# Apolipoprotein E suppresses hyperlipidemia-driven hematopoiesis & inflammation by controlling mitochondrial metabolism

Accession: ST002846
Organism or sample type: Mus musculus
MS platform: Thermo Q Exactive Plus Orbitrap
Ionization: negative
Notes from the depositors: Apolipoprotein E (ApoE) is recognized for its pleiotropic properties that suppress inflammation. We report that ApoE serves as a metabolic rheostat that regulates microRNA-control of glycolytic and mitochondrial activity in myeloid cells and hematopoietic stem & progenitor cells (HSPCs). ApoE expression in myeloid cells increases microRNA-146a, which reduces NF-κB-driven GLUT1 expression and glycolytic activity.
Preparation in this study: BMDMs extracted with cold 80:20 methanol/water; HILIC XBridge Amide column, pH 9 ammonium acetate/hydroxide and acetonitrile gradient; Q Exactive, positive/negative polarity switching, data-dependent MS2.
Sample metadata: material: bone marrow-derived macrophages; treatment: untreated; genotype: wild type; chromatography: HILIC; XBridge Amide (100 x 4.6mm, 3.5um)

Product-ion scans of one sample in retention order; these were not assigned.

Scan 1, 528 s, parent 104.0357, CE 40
mass/charge | 72.009 | 79.135 | 72.767 | 56.231 | 93.045 | 50.561 | 51.726
I | 100 | 75 | 72 | 69 | 66 | 62 | 60

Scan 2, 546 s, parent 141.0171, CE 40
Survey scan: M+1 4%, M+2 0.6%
mass/charge | 59.014 | 122.434 | 91.565
I | 100 | 1 | 1

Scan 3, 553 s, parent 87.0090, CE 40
mass/charge | 87.009 | 87.427
I | 100 | 10

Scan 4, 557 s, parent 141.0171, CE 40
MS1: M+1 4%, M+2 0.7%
mass/charge | 59.014
I | 100

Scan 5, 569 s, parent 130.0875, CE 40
mass/charge | 130.088 | 88.041
I | 100 | 2

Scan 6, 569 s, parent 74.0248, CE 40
mass/charge | 74.025 | 59.359 | 52.271 | 56.798
I | 100 | 15 | 14 | 14

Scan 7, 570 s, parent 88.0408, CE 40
mass/charge | 88.041 | 53.517
I | 100 | 4

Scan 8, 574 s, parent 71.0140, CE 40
mass/charge | 71.014 | 69.462
I | 100 | 17

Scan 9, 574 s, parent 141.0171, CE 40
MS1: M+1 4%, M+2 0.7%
mass/charge | 59.014 | 107.806 | 104.807 | 69.592
I | 100 | 1 | 1 | 1

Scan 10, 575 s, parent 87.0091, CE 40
mass/charge | 87.009 | 54.640
I | 100 | 8

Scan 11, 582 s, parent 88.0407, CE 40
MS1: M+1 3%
mass/charge | 88.041 | 75.769
I | 100 | 1

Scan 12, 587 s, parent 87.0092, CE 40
mass/charge | 87.009 | 82.158
I | 100 | 12

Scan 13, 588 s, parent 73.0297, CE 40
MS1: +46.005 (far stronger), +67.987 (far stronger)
mass/charge | 73.030 | 59.975
I | 100 | 5

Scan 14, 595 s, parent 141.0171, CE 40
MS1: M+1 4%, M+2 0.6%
mass/charge | 59.014
I | 100

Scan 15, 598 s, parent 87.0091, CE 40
mass/charge | 87.009 | 72.008 | 75.737
I | 100 | 19 | 18

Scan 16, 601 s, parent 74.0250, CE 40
mass/charge | 74.025 | 70.037 | 72.238 | 55.445 | 52.949
I | 100 | 4 | 4 | 4 | 4

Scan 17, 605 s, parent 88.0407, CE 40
mass/charge | 88.041
I | 100

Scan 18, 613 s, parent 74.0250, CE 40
mass/charge | 74.025 | 73.956 | 74.003
I | 100 | 1 | 1

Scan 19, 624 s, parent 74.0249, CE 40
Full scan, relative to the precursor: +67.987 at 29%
mass/charge | 74.025
I | 100

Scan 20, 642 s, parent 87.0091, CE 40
mass/charge | 87.009 | 59.910
I | 100 | 36

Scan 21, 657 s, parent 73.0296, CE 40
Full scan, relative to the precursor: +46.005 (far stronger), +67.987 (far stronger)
mass/charge | 73.030 | 63.204
I | 100 | 4

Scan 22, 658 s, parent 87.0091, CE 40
mass/charge | 87.009 | 69.696 | 73.981 | 59.897
I | 100 | 49 | 43 | 41

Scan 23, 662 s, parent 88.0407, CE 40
mass/charge | 88.041 | 87.953 | 87.871
I | 100 | 1 | 1

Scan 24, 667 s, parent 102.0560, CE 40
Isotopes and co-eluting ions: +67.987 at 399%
mass/charge | 102.056 | 73.030
I | 100 | 6

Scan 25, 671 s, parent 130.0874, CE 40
mass/charge | 130.088 | 88.041
I | 100 | 2

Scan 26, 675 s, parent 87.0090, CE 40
mass/charge | 87.009 | 63.815
I | 100 | 37

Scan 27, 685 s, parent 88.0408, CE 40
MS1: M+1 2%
mass/charge | 88.041 | 54.201
I | 100 | 1

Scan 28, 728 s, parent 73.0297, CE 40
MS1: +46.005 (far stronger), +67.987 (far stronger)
mass/charge | 59.136
I | 100

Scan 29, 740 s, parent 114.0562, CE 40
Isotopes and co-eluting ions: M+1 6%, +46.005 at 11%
mass/charge | 114.056 | 71.050
I | 100 | 3

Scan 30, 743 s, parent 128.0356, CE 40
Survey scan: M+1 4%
mass/charge | 128.036 | 82.030
I | 100 | 2

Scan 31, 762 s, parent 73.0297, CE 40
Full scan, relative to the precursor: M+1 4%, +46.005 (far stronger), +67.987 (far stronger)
mass/charge | 73.030 | 50.713
I | 100 | 3

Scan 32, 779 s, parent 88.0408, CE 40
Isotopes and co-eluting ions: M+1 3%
mass/charge | 88.041 | 85.985
I | 100 | 1

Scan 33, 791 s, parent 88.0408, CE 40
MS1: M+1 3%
mass/charge | 88.041
I | 100

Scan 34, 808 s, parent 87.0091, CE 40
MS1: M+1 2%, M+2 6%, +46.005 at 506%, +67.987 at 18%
mass/charge | 87.009 | 61.942 | 63.029
I | 100 | 12 | 9

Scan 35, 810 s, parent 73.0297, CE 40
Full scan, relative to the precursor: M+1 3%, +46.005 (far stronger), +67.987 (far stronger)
mass/charge | 73.030 | 71.380
I | 100 | 3

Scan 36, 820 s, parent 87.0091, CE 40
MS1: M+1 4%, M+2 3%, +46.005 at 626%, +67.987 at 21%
mass/charge | 87.009
I | 100

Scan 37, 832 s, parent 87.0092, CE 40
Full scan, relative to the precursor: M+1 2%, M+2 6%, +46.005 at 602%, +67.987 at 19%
mass/charge | 87.009 | 76.364 | 51.807 | 62.653
I | 100 | 14 | 12 | 12

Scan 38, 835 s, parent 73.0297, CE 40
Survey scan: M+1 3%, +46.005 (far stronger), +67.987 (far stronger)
mass/charge | 59.197
I | 100

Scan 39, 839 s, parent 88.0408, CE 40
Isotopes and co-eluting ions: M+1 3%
mass/charge | 88.041 | 79.105
I | 100 | 1

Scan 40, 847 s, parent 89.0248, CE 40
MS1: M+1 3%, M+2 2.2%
mass/charge | 89.025 | 50.829
I | 100 | 2

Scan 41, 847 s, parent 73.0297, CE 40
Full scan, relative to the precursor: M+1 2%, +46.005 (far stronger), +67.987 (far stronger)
mass/charge | 67.566
I | 100

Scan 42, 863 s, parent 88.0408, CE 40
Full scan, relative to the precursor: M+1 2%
mass/charge | 88.041 | 66.522
I | 100 | 1

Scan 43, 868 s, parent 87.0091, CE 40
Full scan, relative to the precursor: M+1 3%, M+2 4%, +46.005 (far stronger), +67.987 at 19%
mass/charge | 87.009 | 81.402
I | 100 | 16

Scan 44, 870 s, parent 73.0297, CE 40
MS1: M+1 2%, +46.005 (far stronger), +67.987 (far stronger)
mass/charge | 73.030 | 62.354
I | 100 | 3

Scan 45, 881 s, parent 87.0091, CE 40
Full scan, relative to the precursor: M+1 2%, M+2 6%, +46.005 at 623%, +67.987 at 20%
mass/charge | 87.009 | 66.794 | 54.609 | 51.235 | 78.383
I | 100 | 15 | 14 | 12 | 11

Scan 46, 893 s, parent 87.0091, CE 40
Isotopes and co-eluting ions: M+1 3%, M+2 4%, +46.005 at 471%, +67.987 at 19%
mass/charge | 87.009 | 59.014 | 57.025
I | 100 | 17 | 10

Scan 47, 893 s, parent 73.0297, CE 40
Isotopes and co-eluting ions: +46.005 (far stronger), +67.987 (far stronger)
mass/charge | 73.030 | 59.421
I | 100 | 3

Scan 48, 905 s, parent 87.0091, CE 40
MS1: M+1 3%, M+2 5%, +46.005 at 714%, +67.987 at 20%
mass/charge | 87.009 | 73.791 | 56.701
I | 100 | 12 | 9

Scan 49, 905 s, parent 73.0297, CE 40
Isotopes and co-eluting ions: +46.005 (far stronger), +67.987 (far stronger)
mass/charge | 73.030 | 55.687 | 67.707 | 65.745
I | 100 | 3 | 3 | 2

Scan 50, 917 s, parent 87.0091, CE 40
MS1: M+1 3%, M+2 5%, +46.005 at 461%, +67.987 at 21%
mass/charge | 87.009 | 79.348 | 64.351 | 59.839 | 53.532
I | 100 | 15 | 11 | 11 | 11

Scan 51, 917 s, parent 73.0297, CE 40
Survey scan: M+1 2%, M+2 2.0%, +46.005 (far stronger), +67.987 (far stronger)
mass/charge | 73.030 | 72.993 | 71.902
I | 100 | 3 | 3
